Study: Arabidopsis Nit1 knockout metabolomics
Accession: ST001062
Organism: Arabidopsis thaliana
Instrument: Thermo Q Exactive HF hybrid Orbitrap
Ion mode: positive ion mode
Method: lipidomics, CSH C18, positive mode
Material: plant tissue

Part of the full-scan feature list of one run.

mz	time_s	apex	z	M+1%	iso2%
466.5353	296	2.1e6	1	31	-
744.5640	296	1.9e6	1	54	15
728.5243	296	9.5e5	-	-	-
972.6633	296	6.1e5	1	55	-
716.5205	296	4.3e5	-	-	-
832.5471	296	1.1e6	-	-	-
885.4803	296	5.8e5	-	-	-
758.6975	297	2.7e6	-	-	-
563.5034	297	4.3e5	-	-	-
769.9371	298	1.1e6	-	-	-
763.5827	298	1.0e6	-	-	-
747.4534	298	9.6e5	-	-	-
190.1404	298	3.1e6	-	-	-
190.1459	298	1.9e6	-	-	-
184.0736	299	3.9e6	-	-	-
758.1797	299	1.8e6	-	-	-
311.2585	299	1.8e6	-	-	-
759.9462	299	1.2e6	-	-	-
765.3708	299	7.9e5	-	-	-
304.2103	299	1.8e6	-	-	-
770.0610	299	1.2e6	-	-	-
233.9088	299	7.3e5	-	-	-
593.5150	300	2.7e6	1	45	-
233.6576	300	1.5e6	-	-	-
125.0000	300	1.2e6	-	-	-
263.2372	300	6.1e5	-	-	-
233.9148	300	5.1e5	-	-	-
782.5664	300	1.8e6	-	-	-
309.2428	300	1.2e6	-	-	-
757.5598	300	9.8e5	-	-	-
887.4961	300	4.4e6	1	64	-
339.2898	300	1.7e6	-	-	-
788.5454	301	2.4e6	1	74	-
728.5233	301	4.2e6	1	48	8
937.5700	301	3.6e6	1	77	-
573.4880	301	3.0e6	1	42	-
900.6337	301	1.8e6	1	66	-
808.5450	301	7.9e5	-	-	-
784.2016	301	5.2e5	-	-	-
536.1659	302	3.8e6	1	46	31
192.6412	302	1.2e6	-	-	-
796.0780	302	7.8e5	-	-	-
192.8923	302	7.3e5	-	-	-
714.5077	302	6.7e5	-	-	-
196.6500	302	6.6e5	-	-	-
192.8972	302	3.8e5	-	-	-
192.6465	302	6.9e5	-	-	-
196.3936	302	4.4e6	-	-	-
335.2583	302	3.4e6	1	24	-
196.3995	302	2.8e6	-	-	-
753.5517	302	8.9e5	-	-	-
304.2078	302	7.9e5	-	-	-
383.3678	303	1.0e6	-	-	-
795.5775	303	7.9e5	-	-	-
783.5738	303	6.5e5	-	-	-
690.5080	303	3.5e6	1	51	9
754.5377	303	1.4e6	1	66	-
825.7481	303	6.6e5	-	-	-
791.5066	303	5.6e5	-	-	-
909.5401	304	1.7e6	1	47	33
366.2644	304	1.0e6	-	-	-
927.5314	304	5.6e5	-	-	-
216.0952	304	9.0e5	-	-	-
160.0229	304	6.9e5	-	-	-
163.1330	305	1.8e6	-	-	-
792.5759	305	2.0e6	1	41	17
603.5353	305	2.0e6	1	37	-
301.1411	305	9.9e5	-	-	-
945.4996	305	8.9e5	1	63	46
171.1494	305	5.5e5	-	-	-
824.6262	305	3.8e6	1	45	15
324.2172	305	3.1e6	1	27	-
965.6191	305	1.5e6	1	51	-
599.5042	305	1.4e6	-	-	-
817.5229	305	1.1e6	1	59	-
436.3425	305	9.7e5	1	29	-
206.0895	305	8.8e5	-	-	-
760.2015	305	6.6e5	1	66	-
199.1449	305	6.6e5	-	-	-
554.4637	305	6.2e5	-	-	-
191.0705	305	5.5e5	-	-	-
478.3893	305	5.4e5	-	-	-
209.0810	305	5.1e5	-	-	-
901.5481	305	4.6e5	1	67	-
199.1506	305	4.1e5	-	-	-
904.5666	305	4.1e5	-	-	-
200.3837	305	3.8e5	-	-	-
236.1679	306	1.4e6	-	-	-
131.1625	306	1.4e6	-	-	-
156.1133	306	7.6e5	-	-	-
187.0619	306	6.3e5	-	-	-
187.0578	306	4.0e5	-	-	-
129.1023	306	3.7e5	-	-	-
738.5051	306	4.3e6	1	46	-
586.4382	306	6.5e5	1	39	-
823.6050	306	6.5e5	-	-	-
832.5833	306	5.7e5	-	-	-
924.2708	307	6.1e5	-	-	-
429.3731	307	4.3e5	-	-	-
202.6468	307	7.1e5	-	-	-
925.2707	307	6.8e5	1	77	67
764.5319	307	5.7e5	-	-	-
202.6525	307	4.7e5	-	-	-
202.8978	307	3.8e5	-	-	-
716.8732	308	7.9e5	-	-	-
803.6294	308	8.2e5	1	23	-
716.1623	308	5.3e5	-	-	-
179.3782	308	3.2e6	-	-	-
732.5527	308	2.5e6	1	35	-
717.4522	308	2.2e6	-	-	-
179.3832	308	2.1e6	-	-	-
554.5151	308	1.5e6	-	-	-
717.4305	308	8.1e5	-	-	-
179.6289	308	7.9e5	-	-	-
179.6337	308	4.7e5	-	-	-
740.5156	309	6.1e5	-	-	-
304.2141	309	7.3e5	-	-	-
196.1487	310	3.2e6	2	12	-
196.3936	310	2.3e6	-	-	-
196.3995	310	1.6e6	-	-	-
184.0735	310	6.5e5	-	-	-
784.9799	310	4.8e5	-	-	-
924.5204	310	4.7e5	-	-	-
619.5304	311	4.1e6	1	37	-
840.5874	311	2.4e6	1	46	18
335.2585	311	8.6e5	-	-	-
341.3054	311	8.2e5	-	-	-
895.5225	311	7.2e5	-	-	-
935.5163	311	5.3e5	1	75	-
602.5231	311	4.5e5	-	-	-
933.5736	311	4.5e5	-	-	-
214.1012	311	1.0e6	-	-	-
832.5836	311	5.6e5	-	-	-
240.1615	311	3.9e5	-	-	-
981.5920	311	3.8e5	-	-	-
814.5601	312	2.6e6	1	42	15
764.5230	312	1.9e6	1	45	-
556.5307	312	1.9e6	1	37	-
756.5546	312	1.3e6	1	58	-
601.5188	312	8.1e5	-	-	-
185.6314	312	6.0e5	-	-	-
478.3898	312	5.8e5	-	-	-
827.5653	312	2.5e6	1	63	-
644.5624	312	9.7e5	1	39	-
643.5308	312	8.8e5	1	35	-
801.5496	312	8.4e5	1	38	-
185.6365	312	4.3e5	-	-	-
580.4939	313	6.9e5	1	43	-
585.4305	313	4.4e5	-	-	-
941.5408	313	4.2e5	1	93	-
778.5964	313	6.3e5	1	43	-
991.6360	313	6.3e5	1	73	-
1006.6643	313	5.4e5	1	56	-
987.6845	313	5.3e5	1	74	-
986.6791	314	9.2e5	-	-	-
836.6364	314	6.7e5	1	36	-
451.3580	314	3.6e5	-	-	-
885.5544	315	2.8e6	1	65	-
226.8766	315	2.4e6	2	37	-
227.1272	315	1.7e6	2	17	-
226.8838	315	1.5e6	2	38	-
227.1344	315	1.1e6	-	-	-
579.5268	315	5.9e5	-	-	-
629.2259	315	3.9e5	-	-	-
214.1057	315	5.7e5	-	-	-
1008.6470	315	4.7e5	1	84	29
994.6287	316	1.5e6	1	86	35
552.4297	316	5.7e5	-	-	-
258.0980	316	5.1e5	-	-	-
749.5344	316	2.0e6	1	44	-
771.5160	317	1.9e6	-	-	-
259.1477	317	4.6e5	-	-	-
575.5048	317	3.9e5	-	-	-
392.2881	318	2.5e6	-	-	-
392.7784	318	2.1e6	2	55	-
948.6628	318	2.0e6	1	56	21
952.5209	318	2.0e6	-	-	-
704.5233	318	1.9e6	1	35	-
236.1679	318	1.6e6	-	-	-
569.4361	318	1.5e6	1	39	-
238.3777	318	1.4e6	2	38	-
583.4516	318	1.3e6	-	-	-
814.5603	318	1.1e6	-	-	-
238.6284	318	1.0e6	-	-	-
585.4508	318	9.7e5	1	47	-
769.4890	318	9.5e5	1	52	-
887.4959	318	9.3e5	-	-	-
792.5631	318	8.6e5	1	54	68
238.3853	318	8.5e5	2	36	-
281.1654	318	8.0e5	-	-	-
1040.6326	318	6.8e5	1	59	-
765.6184	318	6.6e5	1	50	-
238.6360	318	6.5e5	-	-	-
971.5380	318	6.4e5	1	60	-
747.6098	318	5.8e5	-	-	-
748.6131	318	4.8e5	-	-	-
965.6133	318	4.7e5	-	-	-
571.4736	318	4.1e5	-	-	-
553.4397	318	3.5e5	-	-	-
888.5042	318	1.4e6	-	-	-
812.6172	318	1.3e6	1	69	-
690.5079	318	6.5e5	1	60	-
714.5077	318	6.1e5	1	54	-
800.6556	318	6.0e5	1	64	-
949.5699	318	4.9e5	-	-	-
797.5190	318	4.2e5	1	54	-
887.5683	319	2.0e6	1	64	14
997.5917	319	1.2e6	1	66	-
746.5771	319	1.0e6	1	43	-
185.8821	319	5.0e5	-	-	-
129.1024	319	4.3e5	-	-	-
764.5222	319	4.2e6	1	44	-
756.5544	319	1.6e6	1	54	-
611.4650	319	1.3e6	1	52	-
751.5340	319	1.3e6	1	44	9
185.6313	319	1.2e6	-	-	-
888.6306	319	1.2e6	1	65	22
759.5740	319	1.0e6	-	-	-
601.5194	319	8.4e5	1	48	-
185.6366	319	7.7e5	-	-	-
583.4157	319	7.2e5	1	50	-
904.5681	319	6.6e5	-	-	-
304.2125	319	4.7e5	-	-	-
605.5145	319	4.2e5	-	-	-
601.4256	319	3.7e5	-	-	-
185.8873	319	3.5e5	-	-	-
159.0305	319	7.7e5	-	-	-
911.4893	320	6.1e5	1	66	50
786.6009	320	1.8e6	1	49	-
933.5742	320	6.1e5	1	61	-
766.5278	320	4.9e5	-	-	-
786.5034	321	9.8e5	1	30	-
903.5653	321	9.4e5	-	-	-
325.2209	321	8.5e5	-	-	-
867.5448	321	4.5e5	-	-	-
812.5806	321	4.4e5	1	60	-
367.2678	321	4.3e5	-	-	-
440.4468	321	3.8e5	-	-	-
478.3900	321	6.1e5	-	-	-
406.7940	321	5.1e5	2	49	-
445.3683	322	3.6e6	1	33	6
214.1022	322	1.2e6	-	-	-
436.3426	322	1.1e6	1	30	-
551.4258	322	1.1e6	-	-	-
413.2668	322	9.5e5	1	24	-
242.1209	322	5.9e5	-	-	-
301.1414	322	3.2e6	1	18	-
551.5047	322	4.7e5	1	50	-
951.6009	322	4.1e5	1	74	-
484.4521	323	4.5e5	1	50	-
567.4207	324	2.1e6	1	49	-
815.5659	324	1.9e6	1	55	-
522.5980	324	1.5e6	1	35	-
740.5481	324	8.8e5	1	55	-
615.4992	324	3.5e6	1	47	-
810.6091	324	2.2e6	1	54	16
653.4549	324	1.7e6	1	42	-
659.5370	324	1.4e6	-	-	-
158.1284	324	1.1e6	-	-	-
745.5930	324	8.4e5	1	50	-
335.2584	324	7.2e5	-	-	-
158.1326	324	7.0e5	-	-	-
191.0706	324	5.9e5	-	-	-
538.5202	324	5.5e5	1	48	-
209.0811	324	5.3e5	-	-	-
158.3793	324	4.2e5	-	-	-
788.6258	325	2.2e6	1	46	14
773.5318	325	1.4e6	-	-	-
597.4885	325	5.7e5	-	-	-
783.0697	325	5.7e5	-	-	-
132.1384	325	4.5e5	-	-	-
931.5599	325	1.4e6	1	72	-
772.0779	325	8.4e5	-	-	-
359.3163	325	4.4e5	-	-	-
949.5681	326	8.6e5	1	78	-
814.6402	326	7.7e5	1	67	-
730.5390	326	4.4e6	1	44	12
190.1486	326	4.3e6	-	-	-
190.3937	326	3.2e6	-	-	-
190.3993	326	1.9e6	-	-	-
784.5457	326	1.4e6	1	50	-
190.6445	326	7.3e5	-	-	-
184.0735	326	7.3e5	-	-	-
595.5281	326	6.7e5	-	-	-
190.6498	326	4.6e5	-	-	-
214.1019	327	1.1e6	-	-	-
311.2584	327	3.1e6	1	24	-
337.2740	327	3.1e6	1	16	-
577.5202	327	2.1e6	1	40	-
193.1449	327	9.0e5	-	-	-
193.1505	327	5.8e5	-	-	-
193.3960	327	4.3e5	-	-	-
800.6259	328	3.9e6	1	51	15
593.5149	328	3.0e6	1	43	-
755.5678	328	5.9e5	-	-	-
887.5653	328	4.7e5	-	-	-
234.1619	328	3.8e5	-	-	-
793.5235	328	7.0e5	1	58	-
774.5358	328	5.8e5	-	-	-
214.0742	328	5.4e5	-	-	-
964.6931	328	3.8e5	-	-	-
131.1625	329	1.4e6	-	-	-
756.5540	329	1.1e6	1	71	-
808.5841	330	4.0e6	1	55	12
786.6877	330	6.6e5	-	-	-
556.5307	331	1.8e6	1	40	-
214.1019	331	9.8e5	-	-	-
864.2685	331	4.4e5	-	-	-
885.5543	331	1.8e6	-	-	-
131.1625	331	1.2e6	-	-	-
601.5193	331	6.7e5	1	32	-
629.2256	331	6.1e5	-	-	-
764.5315	331	4.9e5	1	57	-
865.2684	331	4.6e5	1	75	21
929.5044	332	2.4e6	1	78	36
594.5100	332	1.3e6	1	38	-
935.5514	332	1.0e6	1	57	19
619.5302	332	1.0e6	1	47	-
826.6407	332	9.1e5	1	57	-
226.8766	332	7.6e5	2	32	-
227.1272	332	5.7e5	-	-	-
901.5480	332	5.6e5	1	54	-
226.8837	332	5.0e5	2	30	-
841.6616	332	3.7e5	-	-	-
906.5165	332	8.7e5	-	-	-
692.5232	332	5.0e5	-	-	-
583.4152	332	4.2e5	1	52	-
658.5410	333	6.7e5	1	33	-
563.4681	333	4.5e5	1	46	-
597.4315	333	4.0e5	-	-	-
552.4331	333	4.1e6	1	51	16
569.4358	333	1.5e6	1	39	-
810.6265	333	1.4e6	1	54	-
840.6567	333	7.7e5	-	-	-
191.0706	333	4.9e5	-	-	-
745.5917	333	4.3e5	-	-	-
723.5219	334	3.9e5	-	-	-
518.4572	334	9.5e5	1	38	-
606.5100	334	4.4e5	-	-	-
473.3993	335	2.1e6	1	33	-
214.1056	335	5.4e5	-	-	-
560.5051	335	5.0e5	-	-	-
814.2523	335	4.3e5	-	-	-
760.3364	335	3.9e5	-	-	-
196.6527	335	2.9e6	2	13	-
196.8976	335	2.1e6	-	-	-
797.5919	335	1.9e6	2	87	-
809.0851	335	1.7e6	1	18	-
196.9035	335	1.3e6	-	-	-
824.5569	335	7.0e5	-	-	-
184.0736	335	6.0e5	-	-	-
786.2002	335	5.0e5	-	-	-
799.0959	335	4.4e5	-	-	-
1190.8904	335	4.1e5	-	-	-
304.2132	335	3.6e5	-	-	-
816.5761	336	2.4e6	1	45	-
787.5366	336	8.2e5	-	-	-
876.5718	336	6.5e5	1	63	-
214.1016	336	1.0e6	-	-	-
214.0327	336	3.7e5	-	-	-
131.1626	337	1.5e6	-	-	-
811.5936	337	5.0e5	-	-	-
341.3057	337	4.7e5	-	-	-
732.5548	337	4.7e5	1	53	-
818.5827	337	4.0e5	-	-	-
203.1507	337	3.8e5	-	-	-
902.6492	338	3.0e6	1	56	19
740.5202	338	2.4e6	1	49	11
583.4518	338	1.6e6	1	53	13
834.2209	338	1.1e6	-	-	-
838.5580	338	3.9e5	1	42	-
834.5999	338	4.2e6	1	46	12
615.4781	338	1.5e6	1	37	7
436.3427	338	1.5e6	-	-	-
214.1012	338	1.1e6	-	-	-
998.2907	338	9.6e5	1	76	83
835.2227	338	9.5e5	1	81	47
762.5034	338	7.7e5	1	36	-
924.6327	338	7.1e5	1	55	-
887.5668	338	6.7e5	1	37	-
826.6402	339	8.1e5	1	55	-
610.1850	339	6.3e5	-	-	-
819.5398	339	5.7e5	1	62	29
611.1858	339	4.3e5	-	-	-
414.2704	339	3.5e5	-	-	-
619.5304	339	8.3e5	1	52	-
889.5116	339	6.1e5	-	-	-
611.5562	339	4.7e5	1	63	-
800.6563	339	4.6e5	1	56	33
917.5425	340	1.1e6	1	49	25
413.2668	340	1.1e6	-	-	-
939.5250	340	8.3e5	1	43	18
414.3735	340	6.4e5	1	37	-
350.2547	340	6.3e5	-	-	-
582.5103	340	5.5e5	1	37	-
629.5665	340	4.7e5	1	48	-
669.5591	340	3.9e5	1	43	-
301.1414	340	4.3e6	1	19	-
883.5400	340	7.8e5	1	54	-
661.5396	340	4.1e5	1	41	-
